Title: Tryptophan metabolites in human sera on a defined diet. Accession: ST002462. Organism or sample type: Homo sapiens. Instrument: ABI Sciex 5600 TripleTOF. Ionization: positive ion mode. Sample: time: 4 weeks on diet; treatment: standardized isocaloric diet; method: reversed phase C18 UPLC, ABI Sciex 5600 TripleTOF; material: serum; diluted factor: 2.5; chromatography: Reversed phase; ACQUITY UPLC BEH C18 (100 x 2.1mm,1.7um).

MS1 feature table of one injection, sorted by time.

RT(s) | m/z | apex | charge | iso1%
975 | 163.163 | 3.6e2 | - | -
975 | 164.162 | 1.2e2 | - | -
975 | 118.096 | 1.2e2 | - | -
975 | 401.317 | 1.1e2 | - | -
975 | 407.895 | 8.6e1 | - | -
975 | 405.814 | 8.5e1 | - | -
975 | 99.977 | 7.3e1 | - | -
975 | 355.828 | 7.2e1 | - | -
975 | 111.090 | 6.3e1 | - | -
975 | 153.106 | 6.3e1 | - | -
975 | 149.108 | 5.7e1 | - | -
975 | 165.180 | 5.4e1 | - | -
975 | 102.136 | 4.3e1 | - | -
978 | 463.394 | 2.5e2 | - | -
978 | 491.425 | 1.5e2 | - | -
978 | 395.411 | 1.2e2 | - | -
980 | 214.202 | 7.2e2 | - | -
980 | 431.329 | 2.2e2 | - | -
980 | 476.370 | 1.8e2 | - | -
980 | 429.371 | 1.4e2 | - | -
980 | 179.161 | 1.2e2 | - | -
980 | 371.307 | 1.1e2 | - | -
980 | 400.383 | 9.8e1 | - | -
980 | 434.346 | 9.6e1 | - | -
980 | 371.144 | 6.9e1 | - | -
980 | 178.176 | 6.5e1 | - | -
980 | 448.399 | 6.3e1 | - | -
982 | 283.294 | 3.7e2 | - | -
982 | 364.298 | 1.8e2 | - | -
982 | 265.281 | 1.7e2 | - | -
982 | 399.312 | 1.6e2 | - | -
982 | 357.318 | 1.5e2 | - | -
982 | 449.377 | 1.4e2 | - | -
982 | 427.394 | 1.1e2 | - | -
982 | 406.887 | 9.6e1 | - | -
982 | 477.417 | 9.1e1 | - | -
982 | 284.326 | 8.0e1 | - | -
982 | 247.267 | 7.9e1 | - | -
984 | 397.801 | 3.4e2 | - | -
984 | 333.313 | 2.1e2 | - | -
984 | 299.291 | 1.8e2 | - | -
984 | 315.210 | 9.3e1 | - | -
984 | 411.818 | 9.0e1 | - | -
984 | 388.297 | 7.6e1 | - | -
984 | 389.813 | 7.4e1 | - | -
984 | 251.153 | 7.2e1 | - | -
984 | 167.049 | 6.3e1 | - | -
987 | 435.445 | 9.8e2 | 1 | 41
987 | 375.333 | 5.5e2 | 1 | 26
987 | 475.439 | 3.9e2 | - | -
987 | 394.349 | 2.4e2 | - | -
987 | 409.315 | 2.3e2 | - | -
987 | 422.349 | 1.8e2 | - | -
987 | 345.319 | 1.2e2 | - | -
987 | 393.254 | 7.6e1 | - | -
989 | 147.130 | 8.6e2 | - | -
989 | 340.322 | 8.1e2 | - | -
989 | 403.398 | 7.5e2 | 1 | 37
989 | 153.141 | 6.7e2 | - | -
989 | 95.093 | 4.4e2 | - | -
989 | 121.111 | 4.3e2 | - | -
989 | 341.325 | 3.7e2 | - | -
989 | 81.075 | 3.5e2 | - | -
989 | 199.153 | 3.3e2 | - | -
989 | 91.061 | 2.9e2 | - | -
989 | 123.127 | 2.5e2 | - | -
989 | 137.144 | 2.5e2 | - | -
989 | 322.310 | 2.2e2 | - | -
989 | 383.335 | 2.0e2 | - | -
989 | 97.072 | 1.6e2 | - | -
989 | 169.138 | 1.4e2 | - | -
989 | 133.113 | 1.3e2 | - | -
989 | 409.810 | 1.2e2 | - | -
989 | 337.823 | 1.1e2 | - | -
989 | 179.123 | 9.3e1 | - | -
989 | 426.375 | 8.7e1 | - | -
989 | 406.834 | 6.9e1 | - | -
989 | 234.115 | 6.3e1 | - | -
991 | 435.323 | 9.8e2 | 1 | 29
991 | 488.538 | 3.2e2 | - | -
991 | 250.278 | 2.6e2 | - | -
991 | 387.299 | 1.7e2 | - | -
991 | 433.415 | 1.6e2 | - | -
991 | 469.442 | 1.4e2 | - | -
991 | 368.380 | 1.1e2 | - | -
991 | 364.800 | 1.1e2 | - | -
994 | 365.339 | 1.0e2 | - | -
994 | 225.207 | 8.6e1 | - | -
994 | 151.125 | 7.0e1 | - | -
996 | 266.201 | 7.7e2 | - | -
996 | 175.164 | 3.2e2 | - | -
996 | 220.190 | 2.8e2 | - | -
996 | 358.335 | 2.1e2 | - | -
996 | 395.322 | 1.8e2 | - | -
996 | 338.304 | 1.8e2 | - | -
996 | 181.176 | 1.7e2 | - | -
996 | 401.353 | 1.5e2 | - | -
996 | 347.332 | 1.2e2 | - | -
996 | 111.126 | 5.4e1 | - | -
998 | 443.385 | 9.8e2 | 1 | 36
998 | 250.204 | 9.3e2 | - | -
998 | 261.248 | 7.5e2 | 1 | 20
998 | 209.175 | 4.3e2 | - | -
998 | 405.418 | 2.4e2 | - | -
998 | 109.110 | 1.9e2 | - | -
998 | 399.389 | 1.4e2 | - | -
998 | 151.161 | 8.0e1 | - | -
1001 | 360.364 | 1.1e3 | 1 | 27
1001 | 397.341 | 1.0e3 | - | -
1001 | 499.385 | 9.2e2 | - | -
1001 | 375.334 | 7.3e2 | - | -
1001 | 257.202 | 5.3e2 | - | -
1001 | 481.370 | 5.1e2 | - | -
1001 | 449.417 | 5.0e2 | - | -
1001 | 303.338 | 4.3e2 | - | -
1001 | 467.431 | 4.0e2 | - | -
1001 | 433.342 | 3.5e2 | - | -
1001 | 490.415 | 2.6e2 | - | -
1001 | 254.274 | 2.4e2 | - | -
1001 | 433.379 | 2.4e2 | - | -
1001 | 328.270 | 1.7e2 | - | -
1001 | 319.230 | 1.4e2 | - | -
1001 | 420.362 | 1.3e2 | - | -
1001 | 363.335 | 1.3e2 | - | -
1001 | 386.377 | 1.3e2 | - | -
1001 | 283.206 | 1.1e2 | - | -
1001 | 212.221 | 7.6e1 | - | -
1001 | 296.294 | 5.6e1 | - | -
1003 | 214.201 | 1.0e3 | - | -
1003 | 303.336 | 3.0e2 | - | -
1003 | 482.461 | 3.0e2 | - | -
1003 | 179.160 | 1.9e2 | - | -
1003 | 304.340 | 1.8e2 | - | -
1003 | 195.157 | 1.4e2 | - | -
1003 | 321.316 | 1.4e2 | - | -
1003 | 350.832 | 9.1e1 | - | -
1003 | 350.294 | 8.0e1 | - | -
1003 | 270.307 | 5.8e1 | - | -
1005 | 399.354 | 9.0e2 | - | -
1005 | 383.375 | 8.2e2 | - | -
1005 | 357.290 | 7.9e2 | 2 | 35
1005 | 281.277 | 7.0e2 | - | -
1005 | 197.172 | 4.8e2 | - | -
1005 | 421.404 | 4.6e2 | - | -
1005 | 213.169 | 4.6e2 | - | -
1005 | 465.414 | 4.0e2 | - | -
1005 | 282.309 | 3.3e2 | - | -
1005 | 188.666 | 3.2e2 | - | -
1005 | 264.295 | 3.2e2 | - | -
1005 | 305.189 | 3.1e2 | - | -
1005 | 339.305 | 2.5e2 | - | -
1005 | 349.218 | 2.2e2 | - | -
1005 | 219.195 | 2.2e2 | - | -
1005 | 427.291 | 2.0e2 | - | -
1005 | 161.146 | 2.0e2 | - | -
1005 | 435.394 | 1.9e2 | - | -
1005 | 240.257 | 1.9e2 | - | -
1005 | 136.124 | 1.7e2 | - | -
1005 | 164.160 | 1.6e2 | - | -
1005 | 391.829 | 1.2e2 | - | -
1005 | 354.342 | 1.1e2 | - | -
1007 | 463.394 | 1.5e2 | - | -
1007 | 366.276 | 1.5e2 | - | -
1007 | 398.300 | 1.1e2 | - | -
1010 | 407.396 | 3.2e2 | - | -
1010 | 491.425 | 1.6e2 | - | -
1012 | 278.275 | 1.0e3 | - | -
1012 | 473.404 | 1.9e2 | - | -
1012 | 340.258 | 9.5e1 | - | -
1014 | 135.128 | 9.6e2 | - | -
1014 | 153.139 | 8.6e2 | - | -
1014 | 181.139 | 8.1e2 | - | -
1014 | 170.171 | 7.3e2 | - | -
1014 | 340.322 | 6.7e2 | - | -
1014 | 375.335 | 5.6e2 | - | -
1014 | 147.130 | 5.4e2 | - | -
1014 | 419.364 | 5.0e2 | 1 | 28
1014 | 192.156 | 4.7e2 | - | -
1014 | 447.433 | 3.5e2 | - | -
1014 | 220.133 | 2.7e2 | - | -
1014 | 300.178 | 2.5e2 | - | -
1014 | 372.361 | 2.3e2 | - | -
1014 | 341.130 | 2.2e2 | - | -
1014 | 241.278 | 2.1e2 | - | -
1014 | 328.297 | 1.9e2 | - | -
1014 | 137.143 | 1.9e2 | - | -
1014 | 404.401 | 1.8e2 | - | -
1014 | 361.338 | 1.7e2 | - | -
1014 | 438.432 | 1.6e2 | - | -
1014 | 282.279 | 1.5e2 | - | -
1014 | 411.813 | 1.2e2 | - | -
1014 | 405.379 | 1.2e2 | - | -
1014 | 345.324 | 1.1e2 | - | -
1014 | 242.308 | 9.4e1 | - | -
1017 | 229.238 | 4.1e2 | - | -
1017 | 427.349 | 6.2e1 | - | -
1019 | 341.397 | 1.5e2 | - | -
1021 | 475.431 | 2.1e2 | - | -
1021 | 437.396 | 2.0e2 | - | -
1021 | 481.310 | 1.6e2 | - | -
1024 | 352.360 | 8.2e2 | - | -
1024 | 400.376 | 6.4e2 | - | -
1024 | 374.345 | 3.9e2 | - | -
1024 | 223.190 | 2.6e2 | - | -
1024 | 377.357 | 1.4e2 | - | -
1024 | 485.384 | 1.2e2 | - | -
1024 | 318.226 | 1.1e2 | - | -
1024 | 386.380 | 1.1e2 | - | -
1024 | 384.818 | 7.3e1 | - | -
1024 | 407.895 | 7.1e1 | - | -
1024 | 282.282 | 7.0e1 | - | -
1024 | 151.125 | 5.7e1 | - | -
1026 | 280.293 | 8.5e2 | - | -
1026 | 398.386 | 8.4e2 | - | -
1026 | 167.050 | 5.5e2 | - | -
1026 | 429.372 | 5.5e2 | - | -
1026 | 397.378 | 5.3e2 | - | -
1026 | 350.334 | 5.1e2 | 2 | 50
1026 | 384.871 | 4.6e2 | - | -
1026 | 400.316 | 3.7e2 | - | -
1026 | 384.318 | 3.4e2 | - | -
1026 | 365.341 | 3.3e2 | 2 | 32
1026 | 391.878 | 3.3e2 | - | -
1026 | 355.258 | 3.1e2 | - | -
1026 | 315.208 | 2.6e2 | - | -
1026 | 277.245 | 2.5e2 | - | -
1026 | 413.833 | 2.5e2 | - | -
1026 | 339.219 | 2.3e2 | - | -
1026 | 251.226 | 2.2e2 | - | -
1026 | 336.166 | 2.1e2 | - | -
1026 | 169.138 | 2.0e2 | - | -
1026 | 321.245 | 1.8e2 | - | -
1026 | 477.452 | 1.6e2 | - | -
1026 | 370.351 | 1.6e2 | - | -
1026 | 185.134 | 1.5e2 | - | -
1026 | 317.141 | 1.5e2 | - | -
1026 | 332.151 | 1.3e2 | - | -
1026 | 410.305 | 1.3e2 | - | -
1026 | 476.366 | 1.2e2 | - | -
1026 | 340.221 | 1.2e2 | - | -
1026 | 226.203 | 1.2e2 | - | -
1026 | 367.337 | 1.1e2 | - | -
1026 | 281.200 | 1.1e2 | - | -
1026 | 406.887 | 9.9e1 | - | -
1026 | 496.387 | 9.4e1 | - | -
1026 | 267.295 | 9.2e1 | - | -
1026 | 450.414 | 8.9e1 | - | -
1026 | 193.140 | 8.8e1 | - | -
1026 | 309.242 | 8.1e1 | - | -
1026 | 234.115 | 8.0e1 | - | -
1026 | 295.183 | 6.6e1 | - | -
1028 | 436.392 | 8.2e2 | - | -
1028 | 354.253 | 7.0e2 | - | -
1028 | 113.142 | 6.1e2 | - | -
1028 | 351.289 | 2.7e2 | - | -
1028 | 283.293 | 1.6e2 | - | -
1028 | 358.173 | 1.2e2 | - | -
1028 | 130.061 | 1.2e2 | - | -
1028 | 435.398 | 1.1e2 | - | -
1028 | 445.418 | 1.0e2 | - | -
1028 | 54.036 | 9.3e1 | - | -
1028 | 355.827 | 8.4e1 | - | -
1028 | 430.295 | 8.3e1 | - | -
1028 | 199.112 | 8.0e1 | - | -
1028 | 100.964 | 5.8e1 | - | -
1028 | 386.803 | 5.7e1 | - | -
1028 | 84.966 | 5.7e1 | - | -
1028 | 158.977 | 5.4e1 | - | -
1028 | 221.138 | 5.4e1 | - | -
1030 | 122.106 | 1.0e3 | - | -
1030 | 351.292 | 3.3e2 | - | -
1030 | 424.826 | 2.6e2 | 2 | 45
1030 | 378.366 | 2.3e2 | - | -
1030 | 473.412 | 2.2e2 | - | -
1030 | 451.431 | 2.1e2 | - | -
1030 | 397.801 | 1.9e2 | - | -
1030 | 344.328 | 1.9e2 | - | -
1030 | 363.342 | 1.8e2 | 2 | 74
1030 | 424.322 | 1.6e2 | - | -
1030 | 299.293 | 1.4e2 | - | -
1030 | 263.266 | 1.4e2 | - | -
1030 | 412.002 | 1.3e2 | - | -
1030 | 319.232 | 1.3e2 | - | -
1030 | 442.350 | 1.2e2 | - | -
1030 | 251.152 | 1.1e2 | - | -
1030 | 342.817 | 9.5e1 | - | -
1030 | 297.277 | 9.0e1 | - | -
1030 | 481.313 | 8.1e1 | - | -
1030 | 355.147 | 7.2e1 | - | -
1030 | 402.820 | 7.1e1 | - | -
1030 | 396.378 | 6.5e1 | - | -
1030 | 285.314 | 6.0e1 | - | -
1030 | 393.878 | 5.6e1 | - | -
1030 | 253.243 | 4.5e1 | - | -
1030 | 327.112 | 4.1e1 | - | -
1033 | 114.100 | 2.4e2 | - | -
1033 | 410.810 | 2.1e2 | - | -
1033 | 411.311 | 1.9e2 | - | -
1033 | 55.011 | 1.6e2 | - | -
1033 | 301.177 | 1.0e2 | - | -
1033 | 255.220 | 8.3e1 | - | -
1033 | 103.963 | 7.1e1 | - | -
1033 | 99.976 | 6.7e1 | - | -
1033 | 165.107 | 6.5e1 | - | -
1033 | 179.124 | 6.4e1 | - | -
1033 | 115.972 | 4.6e1 | - | -
1033 | 218.133 | 3.9e1 | - | -
1035 | 375.331 | 7.6e2 | - | -
1035 | 385.377 | 7.5e2 | - | -
1035 | 399.816 | 6.4e2 | - | -
1035 | 478.385 | 6.3e2 | 1 | 43
1035 | 384.369 | 5.9e2 | - | -
1035 | 398.807 | 4.6e2 | 2 | 51
1035 | 391.825 | 2.6e2 | - | -
1035 | 425.826 | 2.2e2 | - | -
1035 | 412.828 | 2.2e2 | - | -
1035 | 313.307 | 2.1e2 | - | -
1035 | 399.388 | 1.9e2 | - | -
1035 | 421.377 | 1.9e2 | - | -
1035 | 416.831 | 1.6e2 | - | -
1035 | 264.297 | 1.6e2 | - | -
1035 | 303.259 | 1.5e2 | - | -
1035 | 445.378 | 1.5e2 | - | -
1035 | 390.819 | 1.5e2 | - | -
1035 | 312.333 | 1.4e2 | - | -
1035 | 371.143 | 1.4e2 | - | -
1035 | 293.234 | 1.3e2 | - | -
1035 | 327.242 | 1.2e2 | - | -
1035 | 351.344 | 1.2e2 | - | -
1035 | 412.317 | 1.2e2 | - | -
1035 | 368.382 | 1.1e2 | - | -
1035 | 403.322 | 1.0e2 | - | -
1035 | 341.136 | 8.4e1 | - | -
1035 | 209.171 | 8.2e1 | - | -
1035 | 379.360 | 6.0e1 | - | -
1037 | 108.089 | 4.3e2 | - | -
1037 | 195.120 | 2.0e2 | - | -
1037 | 98.969 | 1.6e2 | - | -
1037 | 383.408 | 8.6e1 | - | -
1037 | 126.972 | 8.2e1 | - | -
1040 | 311.328 | 3.4e2 | - | -
1040 | 487.453 | 3.0e2 | - | -
1040 | 227.222 | 7.2e1 | - | -
1042 | 124.097 | 4.5e2 | - | -
1042 | 461.377 | 3.4e2 | - | -
1042 | 293.314 | 2.1e2 | - | -
1042 | 171.116 | 9.0e1 | - | -
1042 | 400.814 | 9.0e1 | - | -
1042 | 239.114 | 8.7e1 | - | -
1042 | 155.120 | 8.0e1 | - | -
1042 | 143.972 | 6.5e1 | - | -
1044 | 160.632 | 2.3e2 | - | -
1044 | 223.190 | 2.1e2 | - | -
1044 | 257.202 | 1.3e2 | - | -
1044 | 341.342 | 1.2e2 | - | -
1044 | 361.311 | 6.2e1 | - | -
1047 | 391.373 | 2.2e2 | 1 | 25
1047 | 377.344 | 1.8e2 | - | -
1047 | 469.367 | 1.3e2 | - | -
1047 | 74.065 | 6.2e1 | - | -
1049 | 281.420 | 9.9e2 | - | -
1049 | 311.272 | 3.4e2 | - | -
1049 | 409.336 | 2.6e2 | - | -
1049 | 292.292 | 2.1e2 | - | -
1049 | 483.370 | 1.4e2 | - | -
1049 | 441.409 | 1.0e2 | - | -
1049 | 357.190 | 7.7e1 | - | -
1049 | 184.187 | 7.5e1 | - | -
1051 | 270.307 | 6.9e2 | - | -
1051 | 455.388 | 5.2e2 | - | -
1051 | 409.340 | 5.1e2 | - | -
1051 | 354.376 | 4.5e2 | - | -
1051 | 449.412 | 3.4e2 | 1 | 31
1051 | 473.401 | 3.0e2 | - | -
1051 | 387.354 | 2.7e2 | - | -
1051 | 376.362 | 2.6e2 | - | -
1051 | 271.310 | 2.5e2 | - | -
1051 | 451.429 | 2.0e2 | - | -
1051 | 475.391 | 1.9e2 | 1 | 40
1051 | 181.175 | 1.8e2 | - | -
1051 | 135.129 | 1.7e2 | - | -
1051 | 477.409 | 1.7e2 | - | -
1051 | 163.163 | 1.6e2 | - | -
1051 | 492.431 | 1.5e2 | - | -
1051 | 137.144 | 1.5e2 | - | -
1051 | 366.273 | 1.4e2 | - | -
1051 | 167.159 | 1.2e2 | - | -
1051 | 119.095 | 1.1e2 | - | -
1051 | 123.127 | 1.1e2 | - | -
1051 | 428.297 | 1.0e2 | - | -
1051 | 392.826 | 8.5e1 | - | -
1051 | 107.094 | 6.5e1 | - | -
1051 | 111.126 | 5.8e1 | - | -
1051 | 242.311 | 5.5e1 | - | -
1053 | 489.412 | 7.2e2 | 1 | 33
1053 | 467.427 | 5.9e2 | 1 | 45
1053 | 95.092 | 2.7e2 | - | -
1053 | 214.201 | 2.7e2 | - | -
1053 | 311.183 | 2.2e2 | - | -
1053 | 199.188 | 2.1e2 | - | -
